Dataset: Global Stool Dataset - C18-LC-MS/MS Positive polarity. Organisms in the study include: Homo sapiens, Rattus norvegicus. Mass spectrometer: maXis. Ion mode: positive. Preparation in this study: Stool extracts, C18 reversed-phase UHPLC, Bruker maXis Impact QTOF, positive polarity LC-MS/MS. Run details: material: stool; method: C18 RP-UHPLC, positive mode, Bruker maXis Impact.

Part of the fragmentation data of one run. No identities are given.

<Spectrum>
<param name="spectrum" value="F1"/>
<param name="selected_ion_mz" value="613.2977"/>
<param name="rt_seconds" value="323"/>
<masses>120.0798 129.1037 143.0882 175.0747 180.1015 195.1089 197.1290 202.0808 217.1344 242.1476 245.1109 259.1332 291.1359 293.1970 296.1949 302.1616 311.1384 321.1588 325.1514 342.1844 343.1667 344.1658 352.0199 365.1458 366.1505 367.1581 399.1282 455.2490 455.2783 489.2303 490.2299 491.2348 492.3132 583.3176 591.3203 613.2974</masses>
<heights>0.07 0.06 0.05 0.05 0.20 0.06 0.15 0.16 0.05 0.05 0.38 0.06 0.05 0.06 0.07 0.05 0.07 0.15 0.15 0.05 0.15 0.07 0.05 1.00 0.22 0.07 0.07 0.05 0.06 0.06 0.19 0.08 0.05 0.07 0.05 0.50</heights>
</Spectrum>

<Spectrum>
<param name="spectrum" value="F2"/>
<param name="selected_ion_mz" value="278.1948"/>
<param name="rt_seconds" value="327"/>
<masses>158.0958 171.1036 172.1112 186.1283 187.1304 200.1431 201.1503 207.1039 219.1042 234.1300 235.1313 236.1359 248.1432 249.1521 250.1545 278.1927</masses>
<heights>0.07 0.04 0.07 0.46 0.07 0.12 0.17 0.07 0.06 1.00 0.40 0.04 0.13 0.92 0.18 0.92</heights>
</Spectrum>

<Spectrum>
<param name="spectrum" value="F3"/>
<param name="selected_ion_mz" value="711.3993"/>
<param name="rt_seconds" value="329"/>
<masses>136.0739 159.0905 171.1492 180.1033 185.1611 199.1439 199.1798 200.1814 213.1592 227.1743 228.1773 235.1403 256.1455 263.1388 277.1538 281.2201 284.1425 303.1626 305.1603 312.2290 322.1848 326.2428 327.2489 362.2064 376.2238 385.1890 390.2386 397.3152 417.7157 425.3078 475.2898 489.3051 499.2482 551.2937 588.3717 687.3608</masses>
<heights>0.11 0.10 0.12 0.05 0.08 0.09 0.56 0.07 0.08 1.00 0.16 0.04 0.06 0.04 0.05 0.07 0.06 0.05 0.06 0.07 0.08 0.48 0.07 0.06 0.06 0.07 0.05 0.05 0.08 0.09 0.05 0.04 0.06 0.05 0.04 0.05</heights>
</Spectrum>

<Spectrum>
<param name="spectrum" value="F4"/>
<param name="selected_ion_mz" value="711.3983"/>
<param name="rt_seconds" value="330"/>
<masses>125.0728 130.0849 136.0740 159.0909 166.0860 171.1501 180.0966 185.1662 187.1082 199.1440 199.1796 200.1494 200.1821 213.1602 227.1742 228.1763 256.1454 263.1371 284.1363 317.2117 322.1804 326.2426 327.2497 352.1571 362.2013 376.2184 385.1887 390.2278 397.3181 417.7184 418.2209 425.3061 426.3123 433.2172 450.2430 687.3595</masses>
<heights>0.10 0.08 0.24 0.12 0.09 0.15 0.15 0.08 0.09 0.22 0.70 0.09 0.12 0.15 1.00 0.26 0.15 0.13 0.20 0.09 0.09 0.72 0.11 0.08 0.13 0.09 0.11 0.10 0.10 0.17 0.11 0.19 0.08 0.08 0.10 0.11</heights>
</Spectrum>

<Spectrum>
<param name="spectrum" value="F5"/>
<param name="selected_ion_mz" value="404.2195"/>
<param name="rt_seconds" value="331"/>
<masses>105.0708 143.0844 147.1146 148.1122 159.1129 161.1281 166.0827 180.1020 186.1255 197.1317 199.1336 200.1412 211.1413 213.1606 220.1124 231.1720 233.1293 235.1367 262.1592 263.1664 265.1637 275.1688 276.1729 277.1802 278.1858 290.1897 291.1922 292.2009 307.2435 325.2505 333.2134 353.2468 371.2607 375.0735 387.2361 404.2203</masses>
<heights>0.04 0.04 0.04 0.04 0.04 0.07 0.09 0.04 0.04 0.06 0.11 0.09 0.04 0.08 0.05 0.04 0.04 0.05 0.08 0.05 0.04 0.04 0.13 0.10 0.04 1.00 0.21 0.04 0.05 0.05 0.04 0.06 0.07 0.05 0.04 0.23</heights>
</Spectrum>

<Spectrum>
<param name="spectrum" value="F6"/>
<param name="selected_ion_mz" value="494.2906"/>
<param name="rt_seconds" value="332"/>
<masses>130.0835 180.1044 184.0712 343.1629 396.3245 397.3266 398.3403 414.3343 415.3377 416.3422 494.2918</masses>
<heights>0.03 0.06 0.03 0.04 0.55 0.14 0.05 1.00 0.28 0.07 0.15</heights>
</Spectrum>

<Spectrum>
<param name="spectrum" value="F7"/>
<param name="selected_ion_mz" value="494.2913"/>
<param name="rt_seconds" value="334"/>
<masses>110.0705 120.0802 124.0735 125.0736 137.0226 154.0942 168.1091 179.0802 180.0983 184.0753 186.1255 199.1813 206.0806 217.0467 234.1171 269.1616 274.1307 288.1414 307.1717 343.1626 344.1686 346.1519 372.2080 396.3224 397.3252 398.3390 414.3345 415.3371 416.3376 423.2895 440.3154 449.3013 491.2954 492.2149 492.3366 494.2896</masses>
<heights>0.04 0.04 0.05 0.04 0.04 0.04 0.07 0.04 0.06 0.07 0.04 0.04 0.04 0.04 0.04 0.04 0.04 0.04 0.04 0.05 0.04 0.04 0.04 0.70 0.23 0.11 1.00 0.30 0.06 0.05 0.05 0.04 0.05 0.04 0.04 0.21</heights>
</Spectrum>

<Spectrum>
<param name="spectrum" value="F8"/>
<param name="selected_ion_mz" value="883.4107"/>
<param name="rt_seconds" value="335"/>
<masses>136.0761 137.0555 166.0922 170.0970 180.1020 229.1211 239.1352 249.1568 250.1396 267.1703 291.0664 298.1079 303.1697 315.1337 323.0894 324.0888 364.1831 418.1561 422.1590 439.1835 439.2593 439.2739 440.1904 490.2122 493.1978 494.2037 495.2034 543.2299 589.2462 615.2280 617.2457 618.2478 622.3547 811.4252 881.4039 883.4047</masses>
<heights>0.10 0.11 0.11 0.10 0.21 0.11 0.10 0.17 0.20 0.10 0.14 0.19 0.13 0.33 0.57 0.23 0.12 0.13 0.24 1.00 0.11 0.10 0.19 0.10 0.17 0.13 0.10 0.10 0.22 0.12 0.90 0.50 0.11 0.14 0.10 0.20</heights>
</Spectrum>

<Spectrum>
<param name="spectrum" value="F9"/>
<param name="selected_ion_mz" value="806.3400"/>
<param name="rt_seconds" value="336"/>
<masses>148.0802 180.0993 201.1186 261.0947 273.1574 274.1576 279.1220 291.1723 303.1751 319.2257 341.1419 343.1590 347.1310 349.0747 383.1948 391.0899 392.0973 472.1993 516.1863 517.1826 556.1682 557.1830 558.1874 559.1937 560.1987 591.3110 592.3076 609.2369 610.2133 649.3047 681.2532 682.2605 683.2578 783.3287 804.3517 806.3434</masses>
<heights>0.06 0.07 0.04 0.05 0.15 0.04 0.04 0.07 0.07 0.05 0.05 0.04 0.04 0.06 0.05 0.12 0.05 0.07 0.20 0.07 0.04 0.04 0.36 0.23 0.07 0.06 0.04 0.08 0.04 0.04 0.07 0.09 0.07 0.04 0.06 1.00</heights>
</Spectrum>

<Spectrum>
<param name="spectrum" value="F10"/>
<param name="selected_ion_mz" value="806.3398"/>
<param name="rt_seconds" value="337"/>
<masses>148.0751 177.0545 230.1477 272.1229 273.1583 299.1320 303.1625 337.1502 343.1641 345.1414 347.0977 381.1768 391.0919 392.0891 419.2266 441.2291 464.2209 468.2381 472.1846 474.1901 479.2320 502.2526 516.1804 517.1777 558.1906 559.1911 560.1953 590.3070 609.2261 610.3789 681.2587 682.2581 683.2692 691.3932 717.3209 806.3436</masses>
<heights>0.10 0.06 0.05 0.05 0.20 0.05 0.05 0.05 0.04 0.05 0.05 0.04 0.10 0.06 0.05 0.04 0.04 0.06 0.07 0.06 0.04 0.04 0.17 0.05 0.42 0.27 0.07 0.06 0.06 0.04 0.12 0.06 0.05 0.04 0.04 1.00</heights>
</Spectrum>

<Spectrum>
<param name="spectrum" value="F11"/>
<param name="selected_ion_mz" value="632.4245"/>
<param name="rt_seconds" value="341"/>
<masses>114.0915 131.1165 137.0706 149.1068 150.0941 159.0867 180.1075 205.0785 208.1431 209.1270 209.1599 210.1310 210.1680 211.1402 227.1349 245.1428 287.0517 294.1417 303.1269 332.1313 339.1285 343.1728 345.1491 371.1588 387.1858 388.2735 412.2823 454.2937 464.2133 465.2148 511.2500 542.3970 543.3858 603.2944 630.2654 632.4197</masses>
<heights>0.16 0.10 0.06 0.10 0.06 0.09 0.06 0.09 0.08 1.00 0.09 0.15 0.07 0.11 0.10 0.10 0.06 0.07 0.07 0.06 0.13 0.17 0.08 0.07 0.24 0.10 0.14 0.09 0.14 0.10 0.07 0.06 0.08 0.06 0.08 0.19</heights>
</Spectrum>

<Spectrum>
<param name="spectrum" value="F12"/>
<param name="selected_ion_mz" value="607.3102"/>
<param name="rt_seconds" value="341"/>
<masses>122.0627 124.0775 138.0884 155.0904 164.0693 166.0869 169.1344 179.0936 180.1011 181.1059 263.1525 299.1267 301.1526 302.1545 303.1670 304.1708 305.1620 315.1354 316.1237 317.1479 317.1939 318.1506 345.1387 347.1642 349.1459 360.2057 361.2090 368.6853 419.2512 425.1735 462.1986 463.2067 464.2119 482.2213 571.2975 587.2781</masses>
<heights>0.06 0.09 0.05 0.05 0.09 0.11 0.07 0.05 1.00 0.10 0.05 0.10 0.50 0.15 0.16 0.06 0.06 0.11 0.05 0.39 0.06 0.14 0.08 0.06 0.05 0.06 0.05 0.06 0.06 0.05 0.08 0.06 0.21 0.10 0.06 0.05</heights>
</Spectrum>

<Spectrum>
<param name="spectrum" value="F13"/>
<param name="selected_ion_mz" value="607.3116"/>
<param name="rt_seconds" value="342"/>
<masses>120.0795 124.0753 125.0828 130.0661 145.1037 152.0707 159.0779 164.0736 166.0834 179.1006 180.1016 181.1031 184.0948 212.0923 257.1624 287.1422 297.1527 301.1540 302.1622 303.1705 315.1373 317.1519 318.1564 345.1421 345.1931 347.1607 371.1624 376.1551 437.2413 448.2242 462.1972 463.2164 464.2145 465.2330 482.2334 483.2318</masses>
<heights>0.06 0.06 0.06 0.06 0.06 0.05 0.09 0.07 0.06 0.06 1.00 0.18 0.06 0.06 0.12 0.06 0.06 0.34 0.09 0.35 0.12 0.45 0.13 0.06 0.05 0.09 0.05 0.07 0.06 0.05 0.07 0.06 0.09 0.09 0.09 0.06</heights>
</Spectrum>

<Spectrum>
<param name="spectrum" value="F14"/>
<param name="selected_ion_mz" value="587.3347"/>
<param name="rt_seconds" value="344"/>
<masses>124.0772 129.0646 129.1028 130.1046 142.0722 147.0816 147.1147 156.0718 166.0871 173.1210 176.0766 180.1029 181.1048 192.0955 214.1165 229.1328 246.1785 249.1935 257.1331 257.1644 284.0877 299.2370 308.1767 311.1753 343.1665 367.2352 395.1921 410.1722 419.1945 428.2509 431.2230 447.2277 450.2383 463.1999 467.2554 585.3757</masses>
<heights>0.17 0.17 0.31 0.18 0.17 0.20 0.26 0.18 0.16 0.31 0.16 0.25 0.17 0.16 0.27 0.18 0.20 0.17 0.29 0.21 0.21 0.17 0.21 0.25 1.00 0.17 0.16 0.16 0.21 0.18 0.17 0.16 0.16 0.19 0.21 0.21</heights>
</Spectrum>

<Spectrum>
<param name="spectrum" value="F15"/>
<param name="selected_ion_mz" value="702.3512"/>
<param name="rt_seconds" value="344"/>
<masses>129.0991 180.1033 181.1100 185.1255 192.0947 229.1498 242.1438 245.1361 272.1676 277.1171 285.0735 291.1472 301.1507 303.1703 304.1760 314.2088 325.2194 344.1907 364.1464 395.2289 403.2012 423.2139 423.2483 430.2021 437.1704 454.1939 455.2026 456.2040 505.2426 535.2042 537.3373 577.3197 578.2722 578.3442 579.2955 702.3530</masses>
<heights>0.15 0.65 0.18 0.16 0.16 0.17 0.24 0.17 0.16 0.67 0.15 0.14 0.14 0.22 0.16 0.14 0.16 0.20 0.16 0.17 0.17 0.14 0.15 0.14 0.35 1.00 0.39 0.16 0.19 0.15 0.18 0.18 0.24 0.21 0.17 0.76</heights>
</Spectrum>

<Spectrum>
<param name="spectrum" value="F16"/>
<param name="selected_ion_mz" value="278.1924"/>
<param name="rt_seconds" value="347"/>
<masses>95.0874 117.0896 129.0680 131.0876 139.0611 145.0834 149.0260 151.0817 158.0995 171.0600 172.1131 186.1296 187.1325 193.1094 200.1430 201.1528 202.0794 204.1000 205.0980 206.0961 207.1039 209.1200 210.1013 211.1283 221.1188 227.1388 234.1288 235.1318 237.1471 248.1455 249.1529 250.1552 262.1648 263.1679 276.1797 278.1937</masses>
<heights>0.06 0.04 0.05 0.06 0.05 0.07 0.10 0.04 0.06 0.05 0.05 0.31 0.12 0.04 0.10 0.10 0.06 0.05 0.08 0.07 0.06 0.04 0.05 0.04 0.04 0.04 1.00 0.23 0.06 0.12 0.58 0.11 0.14 0.13 0.06 0.96</heights>
</Spectrum>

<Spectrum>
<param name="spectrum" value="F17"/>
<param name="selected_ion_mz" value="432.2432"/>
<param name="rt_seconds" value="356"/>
<masses>97.0116 100.0224 107.0850 110.0744 121.0615 126.0961 139.1105 140.1166 145.1027 146.0271 147.1167 151.1167 158.0244 166.0845 171.1018 181.1000 191.1350 207.1153 210.1306 211.1408 215.1426 236.1125 242.1229 243.1307 254.1217 270.1540 282.1190 293.2108 298.1500 300.1266 301.1341 316.1601 343.1693 401.2552 414.2347 414.3344</masses>
<heights>0.51 0.28 0.36 0.36 0.30 0.26 0.66 0.26 0.32 0.84 0.34 0.30 0.49 0.26 0.36 0.47 0.27 0.49 0.30 0.30 0.26 0.41 0.56 0.28 0.30 0.31 0.33 1.00 0.35 0.83 0.27 0.77 0.35 0.36 0.48 0.75</heights>
</Spectrum>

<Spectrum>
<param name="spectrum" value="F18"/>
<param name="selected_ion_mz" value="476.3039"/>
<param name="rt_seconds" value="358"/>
<masses>285.1960 310.1804 345.2190 346.2211 380.3321 382.3495</masses>
<heights>0.06 0.03 0.16 0.04 0.10 1.00</heights>
</Spectrum>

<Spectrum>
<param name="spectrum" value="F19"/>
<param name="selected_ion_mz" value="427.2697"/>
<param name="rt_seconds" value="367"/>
<masses>121.1041 124.0779 138.0921 140.0730 147.1199 148.0769 152.0779 157.1020 162.1145 166.0886 173.1329 180.1031 182.0878 187.0821 190.1149 191.1232 200.0732 214.1106 216.1508 240.1613 273.1030 289.1703 311.1516 335.2216 343.1714 348.1295 355.2675 374.1619 380.3021 389.2351 393.2558 408.2582 408.2983 421.2035 425.3105 427.2705</masses>
<heights>0.08 0.09 0.13 0.09 0.07 0.07 0.07 0.07 0.11 0.08 0.08 0.18 0.08 0.07 0.07 0.07 0.08 0.08 0.08 0.11 0.07 0.08 0.06 0.07 0.08 0.07 0.10 0.07 0.06 0.07 0.07 0.07 0.07 0.07 0.10 1.00</heights>
</Spectrum>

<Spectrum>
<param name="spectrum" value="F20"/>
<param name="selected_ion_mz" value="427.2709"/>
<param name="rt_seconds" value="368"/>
<masses>97.0630 107.0478 107.0853 126.0944 129.0726 131.0889 133.1007 135.1182 137.0593 138.0922 148.0878 159.1203 166.0973 173.0624 181.1032 183.1177 196.1227 197.1287 201.1154 208.1036 220.1194 229.1263 247.1264 250.1388 255.1713 263.1770 264.1065 276.1376 278.2139 335.2081 337.2427 343.1606 355.2621 364.2036 395.2030 427.2714</masses>
<heights>0.08 0.09 0.08 0.08 0.10 0.10 0.09 0.12 0.13 0.08 0.08 0.08 0.08 0.08 0.08 0.10 0.08 0.13 0.08 0.09 0.09 0.10 0.11 0.09 0.08 0.08 0.09 0.08 0.14 0.08 0.08 0.16 0.09 0.08 0.08 1.00</heights>
</Spectrum>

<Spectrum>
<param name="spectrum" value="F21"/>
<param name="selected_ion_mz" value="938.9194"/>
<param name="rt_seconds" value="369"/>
<masses>98.0595 103.0565 120.0816 143.1163 157.0973 166.0876 167.0831 169.0972 169.1388 171.1153 185.0898 203.1064 213.0872 245.1282 254.1557 260.1245 270.1862 277.0900 303.1694 418.2350 434.2227 533.2925 591.3165 639.4232 745.9100 855.9156 890.8627 902.1350 918.8041 922.9467 923.1765 923.4205 923.4691 923.6572 931.6581 938.9189</masses>
<heights>0.32 0.36 0.31 0.50 0.39 0.28 0.45 0.29 0.30 0.25 0.40 0.25 0.69 0.42 0.27 0.61 0.37 0.25 0.23 0.27 0.26 0.24 0.36 0.23 0.23 0.33 0.32 0.32 0.23 0.23 0.27 0.24 0.31 0.28 0.23 1.00</heights>
</Spectrum>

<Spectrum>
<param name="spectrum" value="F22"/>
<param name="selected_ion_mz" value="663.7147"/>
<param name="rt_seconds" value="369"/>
<masses>129.1023 141.0710 159.0748 173.1016 183.1149 185.1660 200.1431 201.0881 214.1191 214.1507 228.1370 228.1730 229.1193 237.1629 240.0969 240.1393 242.1881 258.1431 290.1460 311.1770 312.2015 325.1927 331.1335 343.1583 375.2250 376.2294 393.2185 410.2471 412.3008 423.7229 428.2506 451.2658 481.2740 499.2928 575.3520 660.3854</masses>
<heights>1.00 0.12 0.13 0.14 0.12 0.12 0.15 0.11 0.29 0.12 0.24 0.24 0.14 0.18 0.14 0.19 0.12 0.13 0.12 0.33 0.12 0.12 0.13 0.11 0.41 0.15 0.16 0.20 0.11 0.16 0.16 0.16 0.13 0.21 0.21 0.14</heights>
</Spectrum>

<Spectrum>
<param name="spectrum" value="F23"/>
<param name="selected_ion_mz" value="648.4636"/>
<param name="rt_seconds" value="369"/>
<masses>128.1098 145.1337 157.1349 163.1248 164.1064 210.1598 222.1616 223.1463 224.1494 241.1565 259.1675 388.2946 390.3030 391.3107 396.2932 397.3005 414.3038 468.3108 486.3296 504.3415 558.4208 646.4502 648.4655</masses>
<heights>0.05 0.08 0.04 0.04 0.08 0.04 0.09 1.00 0.11 0.10 0.07 0.04 0.18 0.07 0.13 0.06 0.06 0.05 0.05 0.03 0.08 0.07 0.19</heights>
</Spectrum>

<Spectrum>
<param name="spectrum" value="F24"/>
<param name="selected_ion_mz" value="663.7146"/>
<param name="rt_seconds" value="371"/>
<masses>120.0796 129.0639 129.1029 154.1004 155.1153 166.0871 173.1288 180.1046 197.1317 200.1413 201.1319 213.1235 213.1661 214.1200 214.1542 219.1137 228.1346 228.1736 229.1204 237.1594 240.1332 276.1566 279.2415 297.1984 311.1744 312.1814 330.1411 347.2068 353.2317 375.2281 376.2313 410.2466 418.2500 467.2271 487.7492 499.2858</masses>
<heights>0.28 0.20 1.00 0.21 0.25 0.19 0.21 0.39 0.25 0.40 0.26 0.24 0.20 0.27 0.34 0.27 0.30 0.22 0.31 0.29 0.46 0.22 0.23 0.30 0.46 0.24 0.19 0.21 0.19 0.39 0.29 0.23 0.21 0.21 0.21 0.28</heights>
</Spectrum>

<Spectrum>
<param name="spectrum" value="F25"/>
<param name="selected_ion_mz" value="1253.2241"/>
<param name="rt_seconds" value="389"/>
<masses>120.0812 185.0927 203.1042 254.1539 260.1259 261.1346 270.1826 339.2375 374.1703 473.2605 521.2133 530.2664 1204.8370 1210.1968 1219.8605 1221.8853 1222.5631 1229.5427 1229.8724 1231.2224 1231.5431 1231.8967 1232.6404 1244.5577 1246.5840 1247.2189 1247.5519 1247.9122 1249.5476 1249.8679 1250.2125 1250.5516 1250.8748 1251.2070 1251.5482 1253.2258</masses>
<heights>0.18 0.14 0.39 0.14 0.76 0.19 0.12 0.23 0.29 0.14 0.19 0.16 0.13 0.13 0.16 0.13 0.13 0.12 0.17 0.17 0.17 0.17 0.13 0.16 0.14 0.20 0.20 0.13 0.16 0.20 0.55 0.62 0.41 0.40 0.18 1.00</heights>
</Spectrum>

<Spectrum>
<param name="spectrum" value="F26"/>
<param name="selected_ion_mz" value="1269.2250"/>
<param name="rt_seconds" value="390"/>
<masses>120.0817 169.1342 180.1134 185.0983 196.0591 217.1429 254.1557 260.1273 261.1295 277.1175 318.1830 374.1664 375.1967 457.2176 530.2799 1133.5144 1161.5594 1188.2307 1219.9048 1233.5144 1236.5905 1236.8519 1238.1564 1238.1973 1247.5646 1247.8519 1248.1870 1248.2399 1248.5103 1248.5840 1248.9031 1259.8557 1260.2412 1260.5465 1264.2104 1269.2184</masses>
<heights>0.44 0.18 0.13 0.13 0.13 0.13 0.17 0.36 0.18 0.19 0.14 0.19 0.13 0.14 0.15 0.12 0.19 0.13 0.12 0.15 0.13 0.15 0.13 0.13 0.12 0.16 0.15 0.17 0.12 0.14 0.13 0.22 0.14 0.16 0.15 1.00</heights>
</Spectrum>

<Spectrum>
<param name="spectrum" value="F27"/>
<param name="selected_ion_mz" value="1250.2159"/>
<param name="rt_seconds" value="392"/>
<masses>120.0788 131.0792 181.1030 182.0848 203.1080 212.1344 217.0964 260.1249 303.1775 318.1719 367.2250 374.1674 473.2707 488.2950 590.2786 630.2624 780.3477 934.8882 1093.4795 1183.1891 1191.8806 1212.8656 1213.5410 1222.5361 1223.1923 1228.5115 1228.9127 1229.1835 1229.5294 1229.8737 1232.2466 1235.5515 1242.9941 1244.2020 1244.5475 1250.2119</masses>
<heights>0.34 0.23 0.26 0.21 0.68 0.23 0.24 0.26 0.20 0.29 0.26 0.22 0.31 0.20 0.19 0.20 0.19 0.19 0.23 0.21 0.21 0.26 0.19 0.19 0.25 0.21 0.27 0.22 0.32 0.23 0.20 0.20 0.22 0.46 0.21 1.00</heights>
</Spectrum>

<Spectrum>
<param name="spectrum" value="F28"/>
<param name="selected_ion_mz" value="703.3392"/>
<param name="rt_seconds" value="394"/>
<masses>162.1183 166.0882 180.1053 249.1208 290.1080 292.1194 301.1610 301.1920 343.1685 344.1708 353.2475 381.1450 385.1675 411.1535 415.1855 416.1955 453.1722 454.1757 455.1813 456.1901 458.2113 466.2390 467.2482 517.2563 520.2640 560.2441 575.2599 578.2527 579.2596 580.2731 581.2546 581.2892 591.3207 592.3163 701.4675 703.3345</masses>
<heights>0.08 0.08 0.12 0.07 0.39 0.12 0.12 0.08 0.77 0.16 0.09 0.17 0.09 0.10 0.09 0.07 0.67 0.49 0.64 0.10 0.13 0.14 0.11 0.08 0.09 0.09 0.09 1.00 0.53 0.13 0.09 0.08 0.46 0.12 0.08 0.44</heights>
</Spectrum>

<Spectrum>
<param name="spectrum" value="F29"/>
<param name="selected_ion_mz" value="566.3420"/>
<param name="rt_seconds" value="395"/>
<masses>124.0775 180.1030 181.1053 264.1760 265.1815 266.1892 301.1549 303.1728 304.1744 440.2480 441.2554 523.2341</masses>
<heights>0.07 1.00 0.08 0.35 0.09 0.03 0.05 0.38 0.08 0.08 0.06 0.03</heights>
</Spectrum>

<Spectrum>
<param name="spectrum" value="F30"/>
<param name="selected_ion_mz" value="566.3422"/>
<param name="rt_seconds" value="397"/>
<masses>124.0775 126.0875 133.1019 138.0961 147.1169 159.1226 166.0887 180.1032 181.1055 187.1452 231.0405 251.1083 264.1768 265.1790 276.1696 277.1732 278.1521 291.1717 299.1367 301.1552 303.1716 304.1748 351.2030 424.2423 425.1874 440.2460 441.2194 441.2552 443.2335 452.2380 549.2936 552.3763 563.4014 564.3239 564.3820 566.3405</masses>
<heights>0.11 0.03 0.03 0.04 0.03 0.03 0.04 1.00 0.16 0.04 0.03 0.04 0.27 0.07 0.04 0.04 0.05 0.03 0.03 0.06 0.44 0.10 0.03 0.03 0.05 0.10 0.08 0.08 0.04 0.04 0.03 0.03 0.03 0.03 0.07 0.05</heights>
</Spectrum>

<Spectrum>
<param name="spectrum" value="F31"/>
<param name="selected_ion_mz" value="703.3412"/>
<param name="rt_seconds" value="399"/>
<masses>180.1025 186.1179 205.1088 290.1013 292.1193 313.1357 323.1354 338.1402 343.1693 353.2514 381.1478 396.1768 411.1568 412.1521 415.1898 443.1748 453.1693 453.2321 454.1739 455.1822 455.2599 456.1841 456.2484 466.2281 521.2755 522.2446 560.2597 578.2551 579.2560 579.3403 580.2606 585.2955 591.3225 592.3289 701.4794 703.3439</masses>
<heights>0.07 0.07 0.07 0.17 0.08 0.08 0.07 0.08 0.39 0.07 0.18 0.07 0.17 0.08 0.10 0.07 0.54 0.09 0.52 0.72 0.07 0.13 0.06 0.07 0.07 0.07 0.11 1.00 0.34 0.08 0.08 0.07 0.23 0.08 0.06 0.41</heights>
</Spectrum>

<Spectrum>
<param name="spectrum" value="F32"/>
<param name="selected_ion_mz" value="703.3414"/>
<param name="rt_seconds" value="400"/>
<masses>180.1029 250.1778 288.0876 290.1078 292.1222 301.1580 317.1748 325.1475 343.1683 353.1547 381.1455 382.1420 388.1720 409.1801 411.1589 411.1967 415.1847 437.1703 441.1812 453.1676 454.1787 455.1831 456.1819 457.1929 461.2312 465.2336 466.2290 532.2954 560.2422 562.2479 578.2529 579.2609 580.2616 591.3317 592.3208 703.3454</masses>
<heights>0.04 0.05 0.05 0.10 0.12 0.05 0.05 0.07 0.20 0.05 0.14 0.07 0.07 0.06 0.04 0.04 0.05 0.07 0.06 0.47 0.46 0.59 0.08 0.05 0.05 0.05 0.07 0.05 0.04 0.06 1.00 0.45 0.21 0.08 0.06 0.38</heights>
</Spectrum>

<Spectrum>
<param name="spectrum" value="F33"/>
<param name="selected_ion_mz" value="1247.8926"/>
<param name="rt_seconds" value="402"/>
<masses>104.0487 136.0767 157.0945 197.1328 213.1620 245.1364 254.1515 260.1276 355.2696 397.2399 942.5305 1151.0814 1161.1672 1199.1313 1200.2053 1200.8596 1204.1809 1204.2062 1204.5377 1204.8932 1209.8827 1215.5510 1221.8357 1221.9219 1222.2438 1222.5635 1222.8914 1223.5056 1233.3899 1237.8599 1238.9039 1239.1976 1241.6088 1241.8575 1242.8645 1246.0417</masses>
<heights>0.34 0.42 0.35 0.37 0.57 0.39 0.77 1.00 0.46 0.34 0.34 0.33 0.39 0.39 0.36 0.38 0.36 0.44 0.44 0.41 0.42 0.49 0.42 0.36 0.42 0.42 0.42 0.72 0.34 0.36 0.41 0.35 0.55 0.35 0.33 0.37</heights>
</Spectrum>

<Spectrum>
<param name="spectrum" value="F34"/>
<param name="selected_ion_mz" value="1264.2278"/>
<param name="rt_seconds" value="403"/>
<masses>104.0534 120.0824 145.0999 157.0969 217.1372 233.1652 260.1262 303.1763 318.1854 374.1729 1086.8108 1133.1793 1135.8173 1192.2172 1199.5173 1219.8383 1219.9102 1220.2255 1220.5398 1221.2372 1228.9127 1237.9059 1238.1936 1238.5720 1239.1870 1239.5712 1253.8602 1254.1871 1254.5740 1254.8837 1254.9374 1255.8876 1258.4937 1258.8712 1260.9005 1264.2286</masses>
<heights>0.22 0.23 0.19 0.21 0.18 0.27 0.73 0.17 0.25 0.42 0.18 0.17 0.19 0.20 0.18 0.21 0.24 0.22 0.18 0.29 0.17 0.20 0.17 0.20 0.18 0.22 0.20 0.21 0.22 0.20 0.19 0.18 0.30 0.20 0.21 1.00</heights>
</Spectrum>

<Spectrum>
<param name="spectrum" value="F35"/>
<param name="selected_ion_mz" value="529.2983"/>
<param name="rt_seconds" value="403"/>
<masses>103.0583 109.0994 112.1187 124.0757 130.0503 130.0844 157.0998 159.1160 159.1517 161.1295 162.0258 169.1039 173.1349 187.1445 191.0635 201.1690 205.1604 221.1425 223.1696 236.1524 250.1026 303.1655 307.1992 322.1876 327.1671 343.1689 350.1200 384.1973 387.2331 393.2175 402.2317 464.2164 508.3593 511.3482 527.3409 529.2979</masses>
<heights>0.27 0.21 0.20 0.23 0.42 0.30 0.22 0.28 0.22 0.23 0.25 0.24 0.30 0.22 0.21 0.25 0.51 0.22 0.26 0.25 0.36 0.29 0.63 0.25 0.31 0.31 0.20 0.21 0.21 0.28 0.22 0.21 0.22 0.24 0.20 1.00</heights>
</Spectrum>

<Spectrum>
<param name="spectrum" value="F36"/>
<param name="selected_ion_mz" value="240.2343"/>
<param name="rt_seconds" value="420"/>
<masses>95.0833 98.9717 109.1041 110.0759 117.0764 123.1408 128.9582 129.0239 133.0742 136.9311 141.0626 154.0820 163.0723 165.1272 168.1035 169.0817 169.8917 170.0342 175.0735 175.1445 178.1324 179.1287 183.1940 184.1975 186.2210 194.9412 195.0911 197.0838 197.1371 198.1040 203.8951 207.0435 213.0703 225.0967 231.9719 240.2350</masses>
<heights>0.11 0.09 0.09 0.12 0.09 0.12 0.09 0.08 0.12 0.09 0.11 0.14 0.10 0.12 0.11 0.11 0.10 0.11 0.13 0.09 0.12 0.08 0.13 0.08 0.10 0.09 0.10 0.08 0.09 0.10 0.09 0.09 0.09 0.10 0.13 1.00</heights>
</Spectrum>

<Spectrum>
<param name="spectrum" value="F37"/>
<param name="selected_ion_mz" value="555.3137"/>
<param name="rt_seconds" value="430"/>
<masses>119.0864 122.0261 133.1025 135.0848 139.1123 145.1035 147.1166 159.1228 162.1135 164.0404 173.1336 174.1386 183.0602 189.1624 201.1673 204.1851 215.1812 249.1824 255.2203 269.1435 273.1616 297.1711 301.2390 333.2133 357.2790 378.2592 394.3062 395.3091 396.2728 413.2439 516.3149 517.3051 518.3163 553.3415 553.4092 555.3143</masses>
<heights>0.15 0.22 0.14 0.13 0.13 0.14 0.14 0.16 0.12 0.14 0.15 0.14 0.15 0.22 0.13 0.14 0.20 0.18 0.14 0.13 0.13 0.16 0.13 0.20 0.12 0.17 0.17 0.12 0.13 0.20 0.23 0.14 0.18 0.16 0.13 1.00</heights>
</Spectrum>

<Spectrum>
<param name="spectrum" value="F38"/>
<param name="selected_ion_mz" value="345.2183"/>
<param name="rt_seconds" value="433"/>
<masses>146.0616 147.0563 161.0703 167.0768 170.0615 172.0402 175.0940 183.0939 184.0797 185.0739 185.1027 187.0870 188.0959 198.0959 200.0968 201.0690 201.1010 202.0848 205.0611 206.0693 207.0719 216.0658 219.0770 220.0797 221.0905 227.1095 237.0921 240.2352 242.2452 266.1904 284.2022 285.1991 286.2007 301.2277 327.2105 345.2197</masses>
<heights>0.50 0.28 0.12 0.05 0.10 0.12 0.05 0.06 0.13 0.08 0.05 0.09 0.05 0.07 0.05 0.10 0.07 0.05 0.12 0.16 0.11 0.12 0.21 0.05 0.08 0.05 0.05 0.20 0.05 0.05 0.72 1.00 0.13 0.07 0.08 0.36</heights>
</Spectrum>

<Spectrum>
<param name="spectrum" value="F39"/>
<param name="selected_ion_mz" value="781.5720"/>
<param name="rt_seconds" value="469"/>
<masses>145.1023 215.1813 245.1558 309.2622 310.2643 319.2444 327.2711 337.2563 338.2591 355.2690 356.2704 357.2732 373.2800 374.2813 375.2830 391.2899 392.2919</masses>
<heights>0.05 0.04 0.04 0.74 0.18 0.04 0.04 0.27 0.07 0.98 0.28 0.04 1.00 0.33 0.05 0.49 0.14</heights>
</Spectrum>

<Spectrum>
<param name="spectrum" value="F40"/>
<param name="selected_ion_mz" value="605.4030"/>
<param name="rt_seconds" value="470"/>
<masses>145.1032 201.1661 215.1826 245.1586 309.2586 310.2628 319.2444 337.2567 338.2593 355.2676 356.2699 357.2727 373.2772 374.2799 375.2782 391.2883 392.2506 392.7521 393.2517 401.2568 401.7567 402.2596 402.7608 410.2618 410.7625 411.2220 411.2650 412.2292 419.2815 429.2359 430.2415 447.2456 448.2486 465.2507 597.4021 605.4017</masses>
<heights>0.05 0.04 0.05 0.05 0.35 0.13 0.05 0.14 0.04 0.50 0.09 0.04 0.21 0.10 0.05 0.06 0.71 0.38 0.14 1.00 0.67 0.19 0.09 0.45 0.30 0.07 0.07 0.07 0.05 0.22 0.06 0.29 0.08 0.09 0.04 0.12</heights>
</Spectrum>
